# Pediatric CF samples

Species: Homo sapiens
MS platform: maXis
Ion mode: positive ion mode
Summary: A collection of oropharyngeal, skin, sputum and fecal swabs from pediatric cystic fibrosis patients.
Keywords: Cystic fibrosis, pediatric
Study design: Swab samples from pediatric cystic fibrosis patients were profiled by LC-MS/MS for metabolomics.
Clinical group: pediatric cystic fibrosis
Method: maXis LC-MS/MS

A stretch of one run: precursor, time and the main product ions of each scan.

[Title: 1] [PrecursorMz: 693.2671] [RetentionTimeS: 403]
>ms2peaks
147.0785 Th / 2
247.2035 Th / 5
265.1624 Th / 3
337.1066 Th / 3
351.1187 Th / 70
352.1205 Th / 17
365.1357 Th / 100
366.1381 Th / 21
367.0938 Th / 4
367.1412 Th / 7
//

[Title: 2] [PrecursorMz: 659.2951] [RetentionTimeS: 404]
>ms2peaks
136.9967 Th / 2
149.0594 Th / 8
163.0760 Th / 5
289.1156 Th / 6
323.1947 Th / 2
337.1029 Th / 15
345.1779 Th / 100
346.1819 Th / 16
347.1807 Th / 2
351.1186 Th / 4
//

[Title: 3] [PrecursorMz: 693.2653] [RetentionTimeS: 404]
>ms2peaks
133.0835 Th / 9
247.2080 Th / 7
291.2314 Th / 7
337.1041 Th / 7
351.1192 Th / 73
352.1204 Th / 15
365.1340 Th / 100
366.1372 Th / 25
451.2286 Th / 6
690.2784 Th / 6
//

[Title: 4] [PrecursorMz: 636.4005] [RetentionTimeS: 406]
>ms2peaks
133.0851 Th / 100
177.1099 Th / 74
247.2028 Th / 23
283.1723 Th / 27
291.2302 Th / 60
319.2211 Th / 53
320.2260 Th / 28
337.1036 Th / 53
451.2315 Th / 24
474.3457 Th / 21
//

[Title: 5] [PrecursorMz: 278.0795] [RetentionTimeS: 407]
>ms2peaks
100.9910 Th / 11
105.0330 Th / 51
124.9885 Th / 10
145.0165 Th / 12
161.0108 Th / 11
163.0285 Th / 19
197.0114 Th / 15
199.0117 Th / 14
199.0439 Th / 11
215.0210 Th / 100
//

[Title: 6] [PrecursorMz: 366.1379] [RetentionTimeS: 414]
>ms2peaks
105.0335 Th / 43
137.0955 Th / 9
163.0756 Th / 18
164.9822 Th / 9
217.0307 Th / 9
219.0094 Th / 16
223.1506 Th / 9
237.0414 Th / 11
268.1135 Th / 10
366.1359 Th / 100
//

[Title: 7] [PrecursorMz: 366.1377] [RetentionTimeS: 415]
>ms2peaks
105.0327 Th / 75
106.0350 Th / 11
115.0510 Th / 10
164.0780 Th / 14
164.9879 Th / 11
165.0819 Th / 11
204.0497 Th / 15
324.1817 Th / 10
336.2685 Th / 13
366.1367 Th / 100
//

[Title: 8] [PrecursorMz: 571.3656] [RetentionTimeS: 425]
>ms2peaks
121.0655 Th / 29
133.0856 Th / 84
149.0591 Th / 100
165.0905 Th / 29
177.1116 Th / 76
247.2042 Th / 72
291.2313 Th / 96
292.2342 Th / 24
365.1324 Th / 25
407.2049 Th / 26
//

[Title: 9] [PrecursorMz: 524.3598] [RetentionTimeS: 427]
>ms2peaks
105.0334 Th / 28
163.0747 Th / 70
164.0786 Th / 5
293.1204 Th / 13
354.1374 Th / 75
355.1385 Th / 21
383.1327 Th / 10
487.1579 Th / 100
488.1616 Th / 45
489.1592 Th / 23
//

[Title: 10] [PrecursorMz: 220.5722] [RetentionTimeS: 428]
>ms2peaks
105.0338 Th / 93
106.0369 Th / 5
147.9797 Th / 9
160.9903 Th / 38
163.0761 Th / 9
179.0014 Th / 41
197.0110 Th / 46
202.0120 Th / 25
215.0221 Th / 100
216.0231 Th / 13
//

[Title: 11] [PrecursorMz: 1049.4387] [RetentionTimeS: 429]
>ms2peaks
365.1318 Th / 2
707.2918 Th / 100
707.5275 Th / 1
708.2948 Th / 47
709.2928 Th / 14
710.2878 Th / 4
711.2913 Th / 2
725.3056 Th / 15
726.3083 Th / 7
727.3027 Th / 3
//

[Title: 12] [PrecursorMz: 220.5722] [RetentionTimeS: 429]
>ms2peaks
77.0384 Th / 12
105.0333 Th / 100
106.0318 Th / 7
160.9881 Th / 17
165.9917 Th / 9
179.0009 Th / 21
197.0107 Th / 32
202.0119 Th / 19
215.0211 Th / 80
219.0106 Th / 8
//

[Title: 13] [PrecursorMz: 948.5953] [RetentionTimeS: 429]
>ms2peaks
163.0732 Th / 3
227.1226 Th / 3
292.2345 Th / 3
365.1355 Th / 6
366.1344 Th / 3
369.1769 Th / 3
651.3124 Th / 4
775.4553 Th / 2
944.6470 Th / 10
948.5956 Th / 100
//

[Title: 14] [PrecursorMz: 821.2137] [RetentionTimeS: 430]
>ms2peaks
133.0859 Th / 5
163.0745 Th / 6
305.2441 Th / 8
365.1355 Th / 16
375.0410 Th / 4
479.0658 Th / 29
480.0720 Th / 8
497.0766 Th / 100
498.0800 Th / 28
499.0788 Th / 11
//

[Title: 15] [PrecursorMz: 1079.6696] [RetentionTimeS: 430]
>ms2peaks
133.0886 Th / 6
178.1127 Th / 6
365.1380 Th / 11
366.1378 Th / 6
737.3833 Th / 6
739.3093 Th / 8
1074.7136 Th / 7
1075.7214 Th / 21
1076.7222 Th / 21
1079.6744 Th / 100
//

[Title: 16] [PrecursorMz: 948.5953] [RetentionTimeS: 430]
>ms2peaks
133.0883 Th / 5
365.1303 Th / 8
605.1321 Th / 5
607.4207 Th / 5
649.4325 Th / 5
679.3452 Th / 5
705.2804 Th / 5
705.8014 Th / 5
946.6277 Th / 5
948.5943 Th / 100
//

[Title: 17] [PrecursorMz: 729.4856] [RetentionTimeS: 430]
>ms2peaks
133.0864 Th / 99
177.1122 Th / 76
221.1396 Th / 22
261.2187 Th / 26
305.2454 Th / 41
365.1360 Th / 34
384.1113 Th / 33
388.3040 Th / 23
411.1312 Th / 26
727.4456 Th / 100
//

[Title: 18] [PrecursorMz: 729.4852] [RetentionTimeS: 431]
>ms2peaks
133.0853 Th / 64
177.1115 Th / 52
221.1353 Th / 44
305.2466 Th / 32
365.1316 Th / 48
383.1079 Th / 55
411.1214 Th / 25
715.5117 Th / 26
727.4578 Th / 100
729.4794 Th / 38
//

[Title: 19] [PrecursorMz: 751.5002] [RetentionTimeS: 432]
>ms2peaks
133.0851 Th / 51
177.1108 Th / 46
221.1376 Th / 35
305.2465 Th / 36
365.1361 Th / 37
409.1589 Th / 39
411.1282 Th / 100
412.1353 Th / 33
749.5031 Th / 24
751.5098 Th / 76
//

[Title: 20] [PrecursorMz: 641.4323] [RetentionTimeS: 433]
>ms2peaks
133.0847 Th / 100
134.0895 Th / 17
165.0902 Th / 19
177.1113 Th / 35
209.1154 Th / 17
305.2466 Th / 32
365.1313 Th / 41
627.4695 Th / 20
639.3806 Th / 38
639.8846 Th / 26
//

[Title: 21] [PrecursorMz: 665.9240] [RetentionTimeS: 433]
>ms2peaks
133.0862 Th / 7
177.1095 Th / 4
365.1343 Th / 100
366.1365 Th / 25
367.1374 Th / 4
383.1297 Th / 4
645.3586 Th / 8
646.3621 Th / 4
663.3734 Th / 34
664.3743 Th / 26
//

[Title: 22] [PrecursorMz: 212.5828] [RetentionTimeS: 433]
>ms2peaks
105.0331 Th / 93
145.0130 Th / 15
163.0235 Th / 11
165.0160 Th / 9
181.0313 Th / 19
182.0353 Th / 9
199.0454 Th / 100
200.0496 Th / 13
201.0411 Th / 12
203.0542 Th / 10
//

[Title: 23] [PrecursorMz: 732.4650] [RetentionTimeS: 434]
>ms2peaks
117.0893 Th / 28
133.0841 Th / 74
177.1118 Th / 100
305.2459 Th / 43
365.1337 Th / 63
728.4723 Th / 40
729.4694 Th / 53
729.9951 Th / 43
730.4881 Th / 34
732.4716 Th / 46
//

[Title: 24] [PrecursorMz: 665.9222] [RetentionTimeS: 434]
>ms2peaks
133.0855 Th / 3
177.1104 Th / 6
365.1345 Th / 100
366.1388 Th / 24
367.1380 Th / 3
383.1300 Th / 3
645.3587 Th / 7
646.3594 Th / 3
663.3716 Th / 24
664.3738 Th / 16
//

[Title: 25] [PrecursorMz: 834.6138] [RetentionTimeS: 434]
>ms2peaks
89.0568 Th / 16
133.0850 Th / 82
177.1115 Th / 59
365.1350 Th / 24
397.2443 Th / 16
817.5806 Th / 22
818.5873 Th / 22
831.4828 Th / 28
832.4854 Th / 21
834.6053 Th / 100
//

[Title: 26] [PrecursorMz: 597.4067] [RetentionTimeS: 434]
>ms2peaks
133.0865 Th / 100
163.0720 Th / 22
169.1948 Th / 21
177.1109 Th / 53
221.1363 Th / 29
261.2213 Th / 27
305.2462 Th / 27
365.1334 Th / 46
583.4391 Th / 21
595.3788 Th / 53
//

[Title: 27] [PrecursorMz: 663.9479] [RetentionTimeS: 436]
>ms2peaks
133.0847 Th / 5
177.1114 Th / 6
305.2479 Th / 7
365.1347 Th / 100
366.1385 Th / 21
367.1413 Th / 3
383.1314 Th / 3
645.3626 Th / 6
646.3591 Th / 2
661.4476 Th / 2
//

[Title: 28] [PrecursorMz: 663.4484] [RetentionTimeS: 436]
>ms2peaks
133.0857 Th / 10
177.1110 Th / 5
261.2194 Th / 4
305.2499 Th / 4
319.2217 Th / 3
365.1346 Th / 100
366.1376 Th / 22
367.1436 Th / 3
645.3627 Th / 5
661.4451 Th / 6
//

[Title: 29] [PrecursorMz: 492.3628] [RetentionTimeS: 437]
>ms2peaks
89.0595 Th / 42
133.0855 Th / 100
144.0780 Th / 16
177.1110 Th / 76
199.1235 Th / 16
221.1349 Th / 17
337.2031 Th / 24
365.1347 Th / 21
375.1915 Th / 16
490.3015 Th / 28
//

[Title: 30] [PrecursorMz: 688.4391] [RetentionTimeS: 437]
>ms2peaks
133.0851 Th / 100
177.1133 Th / 49
221.1382 Th / 53
261.2172 Th / 43
305.2456 Th / 36
347.2495 Th / 38
365.1382 Th / 60
684.4359 Th / 54
685.4326 Th / 88
688.4375 Th / 50
//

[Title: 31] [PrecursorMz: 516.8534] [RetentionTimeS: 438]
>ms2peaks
87.0438 Th / 26
133.0866 Th / 100
177.1118 Th / 80
221.1408 Th / 42
279.2388 Th / 24
283.1762 Th / 33
309.1897 Th / 23
315.2924 Th / 23
514.8229 Th / 24
515.3232 Th / 44
//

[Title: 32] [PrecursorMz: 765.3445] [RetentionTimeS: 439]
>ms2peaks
243.0988 Th / 1
247.2042 Th / 1
365.1346 Th / 100
366.1372 Th / 19
367.1393 Th / 3
423.1981 Th / 36
424.2028 Th / 8
425.2054 Th / 1
//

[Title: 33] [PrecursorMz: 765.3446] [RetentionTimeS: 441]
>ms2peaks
133.0860 Th / 1
243.0979 Th / 1
291.2313 Th / 1
365.1344 Th / 100
366.1385 Th / 22
367.1412 Th / 4
423.1978 Th / 42
424.2004 Th / 9
425.2023 Th / 1
//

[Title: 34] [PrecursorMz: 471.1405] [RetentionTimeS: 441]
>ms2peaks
105.0352 Th / 10
133.0864 Th / 6
135.0414 Th / 3
149.0596 Th / 35
150.0624 Th / 5
205.0532 Th / 4
223.0565 Th / 7
233.0718 Th / 3
251.0567 Th / 7
471.1395 Th / 100
//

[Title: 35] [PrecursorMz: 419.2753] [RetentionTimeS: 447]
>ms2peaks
105.0331 Th / 28
123.0068 Th / 3
141.0187 Th / 4
159.0306 Th / 4
163.0753 Th / 17
164.0785 Th / 4
169.0098 Th / 4
187.0202 Th / 4
293.1315 Th / 6
419.2749 Th / 100
//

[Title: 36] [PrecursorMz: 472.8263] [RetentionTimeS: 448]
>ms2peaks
89.0603 Th / 36
133.0869 Th / 100
149.0590 Th / 53
177.1131 Th / 82
188.1042 Th / 24
203.1774 Th / 22
289.1624 Th / 24
333.1982 Th / 26
371.2117 Th / 28
471.1385 Th / 76
//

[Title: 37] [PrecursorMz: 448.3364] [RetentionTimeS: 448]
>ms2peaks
133.0846 Th / 100
177.1120 Th / 66
210.1160 Th / 15
221.1366 Th / 18
283.1743 Th / 22
333.1790 Th / 14
353.1932 Th / 13
398.2896 Th / 12
437.2387 Th / 12
445.3402 Th / 43
//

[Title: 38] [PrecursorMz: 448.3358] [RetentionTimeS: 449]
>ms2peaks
89.0610 Th / 31
133.0853 Th / 70
163.0737 Th / 41
177.1115 Th / 100
221.1355 Th / 40
289.1586 Th / 22
301.1051 Th / 22
377.2176 Th / 27
419.2236 Th / 27
445.3322 Th / 65
//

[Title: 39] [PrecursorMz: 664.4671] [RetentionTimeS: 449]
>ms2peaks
142.0860 Th / 5
154.0854 Th / 13
365.1343 Th / 47
366.1393 Th / 12
367.1344 Th / 2
452.3713 Th / 3
464.3714 Th / 4
482.3842 Th / 5
483.3863 Th / 2
664.4670 Th / 100
//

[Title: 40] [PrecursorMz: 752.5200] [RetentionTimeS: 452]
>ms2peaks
337.1169 Th / 1
749.5728 Th / 2
752.5191 Th / 100
//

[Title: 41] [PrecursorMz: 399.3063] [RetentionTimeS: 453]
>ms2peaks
105.0330 Th / 3
123.0073 Th / 11
141.0193 Th / 5
151.0006 Th / 9
169.0110 Th / 9
187.0224 Th / 3
197.0046 Th / 3
371.2042 Th / 2
397.2885 Th / 4
399.3056 Th / 100
//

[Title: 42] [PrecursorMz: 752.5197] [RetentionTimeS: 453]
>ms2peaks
355.2782 Th / 5
365.1338 Th / 1
748.5635 Th / 2
752.5187 Th / 100
//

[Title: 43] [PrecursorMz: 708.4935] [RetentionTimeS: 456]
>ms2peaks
337.0968 Th / 1
365.1351 Th / 42
366.1374 Th / 12
367.1472 Th / 1
708.4926 Th / 100
//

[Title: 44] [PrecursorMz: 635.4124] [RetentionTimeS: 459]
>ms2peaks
184.0688 Th / 4
227.1261 Th / 5
291.2327 Th / 5
337.1056 Th / 38
338.1053 Th / 9
365.1349 Th / 9
373.2314 Th / 6
632.4299 Th / 7
633.4209 Th / 52
635.4142 Th / 100
//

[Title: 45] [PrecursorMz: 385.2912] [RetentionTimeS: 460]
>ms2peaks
121.1069 Th / 2
151.1505 Th / 2
172.1568 Th / 3
183.0803 Th / 3
187.0299 Th / 2
189.0456 Th / 2
205.0878 Th / 3
251.0791 Th / 3
362.2288 Th / 2
385.2910 Th / 100
//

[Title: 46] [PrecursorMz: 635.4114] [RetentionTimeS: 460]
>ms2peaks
123.1144 Th / 5
133.0844 Th / 5
319.2202 Th / 6
337.1031 Th / 46
338.1041 Th / 5
365.1338 Th / 7
575.4081 Th / 5
632.4125 Th / 12
633.4197 Th / 67
635.4142 Th / 100
//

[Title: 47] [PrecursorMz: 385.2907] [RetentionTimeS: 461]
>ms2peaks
125.0275 Th / 4
143.0816 Th / 6
148.0868 Th / 4
167.0537 Th / 4
227.0971 Th / 5
235.0711 Th / 4
259.2131 Th / 5
323.1767 Th / 3
330.1952 Th / 4
385.2901 Th / 100
//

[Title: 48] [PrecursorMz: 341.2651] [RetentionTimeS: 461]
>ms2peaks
97.9698 Th / 6
100.9809 Th / 6
105.0331 Th / 100
107.0836 Th / 6
151.1098 Th / 6
163.0329 Th / 7
163.0752 Th / 24
171.0094 Th / 5
178.9767 Th / 6
341.2668 Th / 43
//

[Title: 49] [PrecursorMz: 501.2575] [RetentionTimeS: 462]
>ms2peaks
215.0430 Th / 20
343.1245 Th / 8
371.1220 Th / 21
389.1320 Th / 9
399.1890 Th / 8
401.2059 Th / 11
427.1834 Th / 13
445.1941 Th / 28
446.1978 Th / 5
501.2581 Th / 100
//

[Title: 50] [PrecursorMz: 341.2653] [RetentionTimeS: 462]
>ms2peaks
105.0329 Th / 100
109.0969 Th / 11
117.0660 Th / 8
152.0583 Th / 12
163.0760 Th / 29
183.0779 Th / 10
202.0168 Th / 10
285.1046 Th / 10
339.0282 Th / 9
341.2616 Th / 32
//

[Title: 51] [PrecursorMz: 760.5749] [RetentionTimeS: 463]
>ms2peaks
127.1428 Th / 18
133.0871 Th / 42
177.1112 Th / 19
184.0749 Th / 100
227.1256 Th / 18
315.2907 Th / 14
355.2820 Th / 30
445.2303 Th / 60
449.1987 Th / 14
501.2631 Th / 15
//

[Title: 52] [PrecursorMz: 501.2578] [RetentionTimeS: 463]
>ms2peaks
215.0434 Th / 31
343.1293 Th / 12
345.1464 Th / 11
371.1223 Th / 22
389.1331 Th / 11
399.1902 Th / 22
401.2046 Th / 13
427.1830 Th / 13
445.1949 Th / 41
501.2576 Th / 100
//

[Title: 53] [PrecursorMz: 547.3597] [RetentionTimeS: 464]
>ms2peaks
117.0915 Th / 7
209.0469 Th / 6
261.1216 Th / 7
337.1035 Th / 26
338.1079 Th / 7
487.3596 Th / 10
488.3715 Th / 6
503.3155 Th / 6
545.3952 Th / 100
547.3600 Th / 69
//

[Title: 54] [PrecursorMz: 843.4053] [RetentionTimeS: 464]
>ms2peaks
190.0993 Th / 4
445.2340 Th / 11
501.2569 Th / 100
501.3091 Th / 6
502.2608 Th / 32
503.2668 Th / 4
601.0826 Th / 4
839.5654 Th / 26
840.5714 Th / 25
841.5748 Th / 9
//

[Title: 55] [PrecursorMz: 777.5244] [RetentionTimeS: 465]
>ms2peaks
325.1984 Th / 4
355.2815 Th / 98
356.2849 Th / 18
389.1689 Th / 6
423.2528 Th / 2
445.2315 Th / 100
446.2361 Th / 23
447.2399 Th / 2
461.1994 Th / 3
479.2601 Th / 2
//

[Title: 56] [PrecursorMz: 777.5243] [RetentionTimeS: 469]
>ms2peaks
355.2802 Th / 80
356.2836 Th / 16
357.2919 Th / 2
371.1586 Th / 1
389.1675 Th / 3
423.2482 Th / 2
424.2543 Th / 1
445.2311 Th / 100
446.2337 Th / 21
447.2360 Th / 2
//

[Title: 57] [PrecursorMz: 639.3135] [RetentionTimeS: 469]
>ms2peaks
217.1040 Th / 6
325.1975 Th / 100
326.1986 Th / 17
327.2008 Th / 3
337.1033 Th / 60
338.1085 Th / 16
355.2801 Th / 1
445.2274 Th / 1
591.3817 Th / 1
636.4380 Th / 2
//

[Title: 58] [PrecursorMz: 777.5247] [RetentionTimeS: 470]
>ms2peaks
315.0942 Th / 1
355.2804 Th / 90
356.2848 Th / 19
357.2858 Th / 1
371.1535 Th / 1
389.1726 Th / 5
423.2480 Th / 1
445.2313 Th / 100
446.2364 Th / 19
447.2368 Th / 3
//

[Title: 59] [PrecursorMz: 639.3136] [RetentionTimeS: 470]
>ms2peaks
325.1972 Th / 100
326.2023 Th / 18
327.2057 Th / 2
337.1037 Th / 84
338.1083 Th / 15
341.1628 Th / 2
427.3547 Th / 2
591.3649 Th / 2
636.4576 Th / 2
637.4095 Th / 2
//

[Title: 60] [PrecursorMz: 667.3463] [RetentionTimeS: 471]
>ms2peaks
325.1973 Th / 91
326.1992 Th / 12
355.2808 Th / 18
365.1341 Th / 100
366.1391 Th / 28
367.1401 Th / 4
367.2701 Th / 2
663.4620 Th / 12
664.4675 Th / 37
665.4692 Th / 10
//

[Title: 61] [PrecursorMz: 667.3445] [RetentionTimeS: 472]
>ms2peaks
325.1978 Th / 61
326.2031 Th / 12
355.2808 Th / 13
365.1350 Th / 100
366.1389 Th / 18
367.1976 Th / 5
663.4645 Th / 18
664.4677 Th / 52
665.2072 Th / 5
665.4689 Th / 14
//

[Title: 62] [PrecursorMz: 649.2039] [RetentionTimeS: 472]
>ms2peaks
138.0909 Th / 10
163.0762 Th / 9
321.2380 Th / 5
337.1029 Th / 100
338.1050 Th / 18
349.2650 Th / 5
365.1394 Th / 6
484.3971 Th / 7
647.4095 Th / 9
649.2015 Th / 36
//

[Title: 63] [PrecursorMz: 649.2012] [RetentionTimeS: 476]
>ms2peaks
149.0593 Th / 23
150.0629 Th / 4
163.0741 Th / 4
337.1032 Th / 100
338.1059 Th / 11
365.1340 Th / 5
527.1661 Th / 32
528.1705 Th / 11
647.4119 Th / 23
649.2028 Th / 60
//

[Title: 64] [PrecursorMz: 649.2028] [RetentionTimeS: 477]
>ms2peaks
149.0596 Th / 14
163.0743 Th / 3
337.1024 Th / 100
338.1067 Th / 14
339.1096 Th / 3
365.1380 Th / 3
527.1688 Th / 16
528.1700 Th / 7
647.4150 Th / 14
649.2035 Th / 57
//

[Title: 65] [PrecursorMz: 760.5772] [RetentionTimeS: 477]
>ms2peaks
133.0874 Th / 13
177.1129 Th / 10
184.0717 Th / 52
337.1024 Th / 5
389.1646 Th / 8
445.2302 Th / 100
446.2331 Th / 14
447.2385 Th / 6
451.2657 Th / 31
760.5774 Th / 17
//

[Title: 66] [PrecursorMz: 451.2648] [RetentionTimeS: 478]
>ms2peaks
103.0406 Th / 2
131.0321 Th / 2
147.1129 Th / 2
179.0681 Th / 3
189.1699 Th / 3
204.1797 Th / 3
239.1441 Th / 3
395.1994 Th / 12
396.2004 Th / 3
451.2662 Th / 100
//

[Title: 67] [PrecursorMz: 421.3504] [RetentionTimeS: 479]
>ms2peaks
93.0685 Th / 7
98.9842 Th / 7
133.0855 Th / 8
134.9822 Th / 11
152.9937 Th / 66
162.9790 Th / 53
180.9894 Th / 100
199.0010 Th / 7
219.2111 Th / 6
284.1945 Th / 6
//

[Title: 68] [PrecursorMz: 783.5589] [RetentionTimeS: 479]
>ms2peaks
149.0607 Th / 2
184.0728 Th / 12
333.2953 Th / 3
337.0989 Th / 2
355.2805 Th / 100
356.2864 Th / 23
445.2310 Th / 6
451.2656 Th / 28
452.2650 Th / 11
497.2775 Th / 3
//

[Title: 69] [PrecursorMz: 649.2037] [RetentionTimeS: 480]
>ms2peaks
105.0330 Th / 3
149.0593 Th / 21
150.0609 Th / 3
311.2540 Th / 1
337.1034 Th / 53
338.1074 Th / 8
365.1331 Th / 2
527.1691 Th / 4
647.4374 Th / 3
649.2033 Th / 100
//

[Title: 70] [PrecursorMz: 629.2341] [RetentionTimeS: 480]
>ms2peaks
149.0587 Th / 12
163.0727 Th / 5
261.1106 Th / 24
325.1988 Th / 17
326.1970 Th / 5
337.1069 Th / 7
338.1049 Th / 6
409.1246 Th / 20
507.1908 Th / 8
629.2340 Th / 100
//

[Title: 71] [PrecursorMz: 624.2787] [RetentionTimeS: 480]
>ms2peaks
105.0327 Th / 19
149.0610 Th / 19
163.0750 Th / 100
164.0805 Th / 13
261.1095 Th / 6
311.2542 Th / 20
325.1989 Th / 24
337.1044 Th / 68
338.1047 Th / 13
399.3542 Th / 8
//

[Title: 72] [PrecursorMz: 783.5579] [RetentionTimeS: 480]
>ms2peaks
184.0719 Th / 25
271.0861 Th / 7
311.2541 Th / 5
355.2803 Th / 63
356.2833 Th / 17
445.2250 Th / 10
451.2630 Th / 17
493.2542 Th / 5
497.2729 Th / 100
498.2752 Th / 8
//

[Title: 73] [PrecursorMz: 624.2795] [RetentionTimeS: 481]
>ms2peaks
105.0346 Th / 17
149.0602 Th / 3
163.0747 Th / 100
164.0774 Th / 18
311.2544 Th / 13
325.1940 Th / 15
337.1026 Th / 83
338.1080 Th / 10
409.1281 Th / 4
409.3464 Th / 4
//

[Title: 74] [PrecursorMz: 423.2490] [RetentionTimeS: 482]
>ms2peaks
91.0529 Th / 18
95.0519 Th / 6
134.9834 Th / 26
152.9945 Th / 56
162.9777 Th / 72
164.8657 Th / 6
180.9889 Th / 100
285.0649 Th / 6
291.2313 Th / 7
323.2723 Th / 6
//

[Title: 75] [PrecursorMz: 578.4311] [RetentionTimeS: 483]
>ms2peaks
117.0893 Th / 13
291.2155 Th / 12
325.1982 Th / 12
337.1036 Th / 34
338.1069 Th / 18
365.1323 Th / 20
397.3446 Th / 100
398.3504 Th / 30
415.3561 Th / 12
576.4101 Th / 20
//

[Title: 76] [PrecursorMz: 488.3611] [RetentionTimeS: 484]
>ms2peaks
108.0829 Th / 5
109.1009 Th / 6
145.0144 Th / 6
155.0997 Th / 6
217.1588 Th / 9
291.2356 Th / 5
320.1823 Th / 5
392.3052 Th / 5
470.3330 Th / 6
488.3625 Th / 100
//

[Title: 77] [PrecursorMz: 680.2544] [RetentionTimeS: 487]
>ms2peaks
133.0844 Th / 3
337.1032 Th / 40
338.1044 Th / 11
365.1343 Th / 100
366.1382 Th / 19
367.1436 Th / 2
369.2998 Th / 2
631.3911 Th / 2
677.4793 Th / 11
678.4825 Th / 4
//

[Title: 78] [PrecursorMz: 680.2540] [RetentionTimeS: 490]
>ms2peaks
337.1038 Th / 61
338.1087 Th / 11
339.1134 Th / 4
365.1349 Th / 100
366.1381 Th / 23
367.1460 Th / 4
677.2387 Th / 6
677.4794 Th / 11
678.2323 Th / 3
678.4869 Th / 4
//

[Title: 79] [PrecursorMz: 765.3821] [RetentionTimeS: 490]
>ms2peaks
184.0719 Th / 2
337.1037 Th / 17
338.1063 Th / 3
451.2647 Th / 100
452.2691 Th / 24
453.2727 Th / 3
763.4120 Th / 1
//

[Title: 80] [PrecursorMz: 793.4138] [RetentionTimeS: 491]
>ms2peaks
184.0723 Th / 2
337.1095 Th / 4
365.1352 Th / 36
366.1363 Th / 9
369.2982 Th / 5
451.2032 Th / 2
451.2645 Th / 100
452.2678 Th / 32
453.2712 Th / 5
479.2588 Th / 4
//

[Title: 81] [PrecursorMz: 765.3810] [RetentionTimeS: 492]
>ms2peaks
184.0753 Th / 2
337.1028 Th / 28
338.1075 Th / 6
451.2658 Th / 100
452.2682 Th / 23
453.2723 Th / 5
//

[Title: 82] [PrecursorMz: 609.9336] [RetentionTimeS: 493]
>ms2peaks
117.0921 Th / 19
175.1313 Th / 19
233.1759 Th / 23
337.1043 Th / 23
365.1324 Th / 14
395.3675 Th / 100
396.3628 Th / 15
447.2857 Th / 9
607.3762 Th / 11
608.3691 Th / 9
//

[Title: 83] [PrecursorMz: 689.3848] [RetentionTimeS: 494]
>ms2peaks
142.0762 Th / 20
154.0862 Th / 17
227.1224 Th / 16
299.1440 Th / 13
337.1005 Th / 17
348.2577 Th / 14
365.1420 Th / 16
451.2668 Th / 100
452.2658 Th / 36
510.4090 Th / 16
//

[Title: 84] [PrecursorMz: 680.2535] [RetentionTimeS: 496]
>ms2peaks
337.1035 Th / 51
338.1067 Th / 10
365.1339 Th / 100
366.1391 Th / 22
367.1394 Th / 4
677.2365 Th / 3
677.4070 Th / 2
677.4801 Th / 31
678.2337 Th / 2
678.4843 Th / 19
//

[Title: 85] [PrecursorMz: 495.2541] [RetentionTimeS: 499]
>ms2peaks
133.1002 Th / 4
327.0690 Th / 17
328.0699 Th / 7
383.1308 Th / 67
384.1331 Th / 9
439.1900 Th / 96
440.1974 Th / 15
441.2024 Th / 5
493.3250 Th / 8
495.2536 Th / 100
//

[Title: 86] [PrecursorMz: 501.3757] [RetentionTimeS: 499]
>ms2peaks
154.0870 Th / 7
165.0929 Th / 6
207.1352 Th / 4
211.1363 Th / 4
234.0682 Th / 5
261.1064 Th / 9
262.1161 Th / 5
289.2477 Th / 5
499.3464 Th / 4
501.3764 Th / 100
//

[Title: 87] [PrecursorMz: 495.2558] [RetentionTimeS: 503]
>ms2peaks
205.0244 Th / 4
207.0617 Th / 5
293.1402 Th / 5
307.1045 Th / 6
363.1700 Th / 6
383.1275 Th / 15
439.1933 Th / 60
440.1921 Th / 8
441.2348 Th / 4
495.2559 Th / 100
//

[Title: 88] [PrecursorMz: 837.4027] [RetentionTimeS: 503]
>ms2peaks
149.0592 Th / 2
291.2305 Th / 3
365.1333 Th / 30
366.1380 Th / 8
376.4008 Th / 3
413.3211 Th / 3
439.1878 Th / 5
495.2549 Th / 100
496.2576 Th / 32
497.2628 Th / 6
//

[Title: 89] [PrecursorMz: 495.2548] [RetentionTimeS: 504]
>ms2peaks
251.0456 Th / 12
365.1888 Th / 8
383.1299 Th / 20
385.1494 Th / 15
439.1918 Th / 79
440.1961 Th / 16
441.2049 Th / 33
442.2080 Th / 7
493.3230 Th / 25
495.2535 Th / 100
//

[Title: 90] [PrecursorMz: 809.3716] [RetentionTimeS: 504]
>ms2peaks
184.0720 Th / 4
337.1031 Th / 15
337.1492 Th / 2
338.1038 Th / 5
365.1397 Th / 3
439.1938 Th / 2
493.3328 Th / 2
495.2553 Th / 100
496.2578 Th / 25
497.2616 Th / 5
//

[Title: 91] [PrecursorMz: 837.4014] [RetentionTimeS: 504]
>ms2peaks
89.0609 Th / 6
365.1327 Th / 34
366.1327 Th / 10
439.1912 Th / 5
495.2552 Th / 100
496.2560 Th / 24
497.2699 Th / 7
499.2385 Th / 5
527.2832 Th / 5
781.4122 Th / 6
//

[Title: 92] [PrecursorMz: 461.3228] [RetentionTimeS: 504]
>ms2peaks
135.1143 Th / 14
163.0855 Th / 8
171.1332 Th / 9
197.1327 Th / 12
199.1481 Th / 7
239.1805 Th / 9
269.1938 Th / 8
379.3391 Th / 14
458.3550 Th / 9
461.3237 Th / 100
//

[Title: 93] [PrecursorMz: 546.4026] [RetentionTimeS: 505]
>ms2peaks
205.0529 Th / 5
207.1797 Th / 4
209.1083 Th / 4
223.0176 Th / 5
233.0761 Th / 10
337.1048 Th / 36
339.1007 Th / 6
479.2968 Th / 4
527.4182 Th / 4
546.4044 Th / 100
//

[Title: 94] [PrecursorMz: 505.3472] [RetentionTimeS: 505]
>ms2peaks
127.0369 Th / 7
159.1128 Th / 4
171.0607 Th / 4
193.0843 Th / 4
199.0176 Th / 7
201.1110 Th / 5
263.0793 Th / 5
502.3790 Th / 30
503.3753 Th / 18
505.3498 Th / 100
//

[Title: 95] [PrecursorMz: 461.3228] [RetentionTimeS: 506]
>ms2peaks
105.0670 Th / 6
107.0847 Th / 13
171.1347 Th / 10
183.1155 Th / 8
201.1267 Th / 7
233.0790 Th / 7
425.3334 Th / 7
458.3459 Th / 9
459.3251 Th / 8
461.3183 Th / 100
//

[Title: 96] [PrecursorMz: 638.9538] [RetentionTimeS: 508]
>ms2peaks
117.0885 Th / 13
175.1317 Th / 24
233.1746 Th / 17
234.1792 Th / 6
291.2166 Th / 10
325.1974 Th / 82
326.2024 Th / 12
337.1027 Th / 100
338.1049 Th / 14
371.2363 Th / 7
//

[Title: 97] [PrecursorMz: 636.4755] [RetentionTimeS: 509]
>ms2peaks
117.0906 Th / 63
175.1304 Th / 58
233.1742 Th / 55
291.2182 Th / 35
325.1974 Th / 100
337.1065 Th / 95
338.1154 Th / 17
407.3051 Th / 22
633.4465 Th / 26
634.4609 Th / 17
//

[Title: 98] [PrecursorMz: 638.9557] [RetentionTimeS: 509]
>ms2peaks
117.0915 Th / 44
175.1336 Th / 17
233.1729 Th / 27
291.2159 Th / 18
325.1967 Th / 100
326.2050 Th / 18
337.1043 Th / 68
338.1081 Th / 13
621.4206 Th / 13
637.3954 Th / 11
//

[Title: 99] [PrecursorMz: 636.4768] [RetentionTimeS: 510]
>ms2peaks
117.0910 Th / 46
175.1314 Th / 59
233.1726 Th / 43
291.2141 Th / 20
325.1968 Th / 100
337.1022 Th / 77
365.1259 Th / 13
633.3327 Th / 22
634.3430 Th / 17
634.4615 Th / 12
//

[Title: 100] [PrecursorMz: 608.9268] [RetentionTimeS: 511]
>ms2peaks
173.1201 Th / 26
393.3536 Th / 23
395.3659 Th / 100
396.3648 Th / 26
411.3593 Th / 24
412.3605 Th / 21
413.3788 Th / 75
432.3919 Th / 16
449.1899 Th / 17
607.3814 Th / 23
//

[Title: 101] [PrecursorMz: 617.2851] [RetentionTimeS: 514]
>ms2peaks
137.1072 Th / 10
175.1331 Th / 10
197.0824 Th / 11
217.0764 Th / 9
315.1007 Th / 12
319.1874 Th / 11
365.1367 Th / 10
481.2867 Th / 9
615.4287 Th / 42
617.2827 Th / 100
//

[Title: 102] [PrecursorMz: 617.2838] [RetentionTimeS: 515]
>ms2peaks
123.1184 Th / 9
163.0560 Th / 6
305.1561 Th / 6
389.2437 Th / 6
561.2108 Th / 11
561.2429 Th / 8
614.4152 Th / 7
614.8589 Th / 6
615.4229 Th / 26
617.2844 Th / 100
//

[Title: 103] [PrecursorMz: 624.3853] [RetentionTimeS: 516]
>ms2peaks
180.9903 Th / 40
235.0015 Th / 25
237.0503 Th / 13
262.9947 Th / 100
275.0685 Th / 11
319.0529 Th / 19
411.3622 Th / 12
412.3604 Th / 11
449.1877 Th / 19
481.2744 Th / 12
//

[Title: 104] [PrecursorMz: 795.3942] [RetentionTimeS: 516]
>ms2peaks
217.1007 Th / 7
337.1016 Th / 43
338.1061 Th / 6
479.2657 Th / 5
481.2759 Th / 100
481.3515 Th / 6
482.2790 Th / 31
483.2747 Th / 6
601.3084 Th / 14
602.3135 Th / 4
//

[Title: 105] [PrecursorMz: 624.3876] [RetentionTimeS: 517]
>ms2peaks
180.9884 Th / 39
219.0046 Th / 16
235.0018 Th / 24
244.9853 Th / 24
262.9937 Th / 100
319.0559 Th / 17
325.1948 Th / 13
393.1351 Th / 12
393.3408 Th / 12
449.1869 Th / 15
//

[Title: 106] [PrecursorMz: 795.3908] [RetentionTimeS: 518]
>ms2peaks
184.0729 Th / 8
217.1035 Th / 8
337.1032 Th / 71
338.1030 Th / 9
339.1178 Th / 7
479.2583 Th / 65
480.2644 Th / 25
481.2760 Th / 100
482.2813 Th / 21
554.3512 Th / 5
//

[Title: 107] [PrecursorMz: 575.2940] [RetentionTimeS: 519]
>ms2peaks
180.9887 Th / 37
199.0036 Th / 10
234.9990 Th / 34
244.9850 Th / 18
262.9944 Th / 100
337.1045 Th / 19
338.1131 Th / 13
365.1328 Th / 19
383.2013 Th / 21
575.2955 Th / 15
//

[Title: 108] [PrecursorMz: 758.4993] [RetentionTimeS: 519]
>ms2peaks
115.0740 Th / 5
137.1071 Th / 4
164.9238 Th / 6
167.1044 Th / 6
184.0718 Th / 100
197.1533 Th / 5
283.2611 Th / 4
445.2254 Th / 10
756.4349 Th / 5
758.5017 Th / 48
//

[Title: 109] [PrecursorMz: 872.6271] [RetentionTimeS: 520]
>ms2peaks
89.0577 Th / 4
133.0849 Th / 4
177.1101 Th / 11
273.2552 Th / 5
309.2780 Th / 100
310.2798 Th / 28
353.3076 Th / 4
601.3087 Th / 4
855.6017 Th / 10
872.6304 Th / 12
//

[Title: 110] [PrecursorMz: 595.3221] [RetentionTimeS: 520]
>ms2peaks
162.9779 Th / 7
180.9884 Th / 45
198.9995 Th / 17
216.9884 Th / 6
219.0063 Th / 7
234.9986 Th / 23
237.0511 Th / 14
244.9834 Th / 8
262.9944 Th / 100
319.0566 Th / 15
//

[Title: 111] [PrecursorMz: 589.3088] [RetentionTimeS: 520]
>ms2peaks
143.0354 Th / 13
189.0390 Th / 14
233.0892 Th / 21
245.1057 Th / 14
263.0536 Th / 14
379.2096 Th / 46
380.2124 Th / 16
397.2202 Th / 60
533.2431 Th / 16
589.3087 Th / 100
//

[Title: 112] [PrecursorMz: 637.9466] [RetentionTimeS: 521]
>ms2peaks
115.0720 Th / 36
173.1104 Th / 23
185.1170 Th / 24
231.1573 Th / 27
277.2190 Th / 13
325.1975 Th / 62
326.2052 Th / 18
337.1025 Th / 100
365.1316 Th / 20
635.3521 Th / 16
//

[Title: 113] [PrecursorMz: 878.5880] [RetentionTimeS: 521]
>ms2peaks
133.0845 Th / 16
135.0872 Th / 10
309.2795 Th / 24
310.2785 Th / 28
315.2899 Th / 16
380.2417 Th / 11
423.3055 Th / 15
435.2164 Th / 13
537.3934 Th / 13
878.5956 Th / 100
//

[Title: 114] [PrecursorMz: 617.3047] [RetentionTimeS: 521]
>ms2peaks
179.0668 Th / 15
259.0350 Th / 32
269.1342 Th / 62
275.0295 Th / 11
315.0957 Th / 69
331.0884 Th / 20
389.1708 Th / 23
543.2272 Th / 17
561.2409 Th / 18
617.3066 Th / 100
//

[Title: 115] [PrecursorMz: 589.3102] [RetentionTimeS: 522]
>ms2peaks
143.0341 Th / 15
209.0572 Th / 32
227.0908 Th / 14
233.0869 Th / 12
245.0995 Th / 13
291.0502 Th / 12
295.1549 Th / 12
379.2080 Th / 18
411.3582 Th / 21
589.3097 Th / 100
//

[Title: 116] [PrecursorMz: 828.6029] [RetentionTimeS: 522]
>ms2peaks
133.0847 Th / 7
177.1100 Th / 7
291.2671 Th / 4
309.1861 Th / 3
309.2780 Th / 100
310.2817 Th / 24
353.3055 Th / 4
441.3617 Th / 3
811.5706 Th / 3
828.6054 Th / 16
//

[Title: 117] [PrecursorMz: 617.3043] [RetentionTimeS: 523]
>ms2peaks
179.0667 Th / 16
259.0318 Th / 20
269.1349 Th / 44
275.0269 Th / 14
315.0943 Th / 43
331.0936 Th / 10
333.1073 Th / 10
389.1688 Th / 18
543.2294 Th / 10
617.3033 Th / 100
//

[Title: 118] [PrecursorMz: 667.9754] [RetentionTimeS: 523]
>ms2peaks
117.0911 Th / 52
157.1190 Th / 29
175.1325 Th / 98
233.1740 Th / 60
283.2611 Th / 41
291.2160 Th / 48
325.2008 Th / 47
349.2591 Th / 39
365.1355 Th / 100
653.4826 Th / 24
//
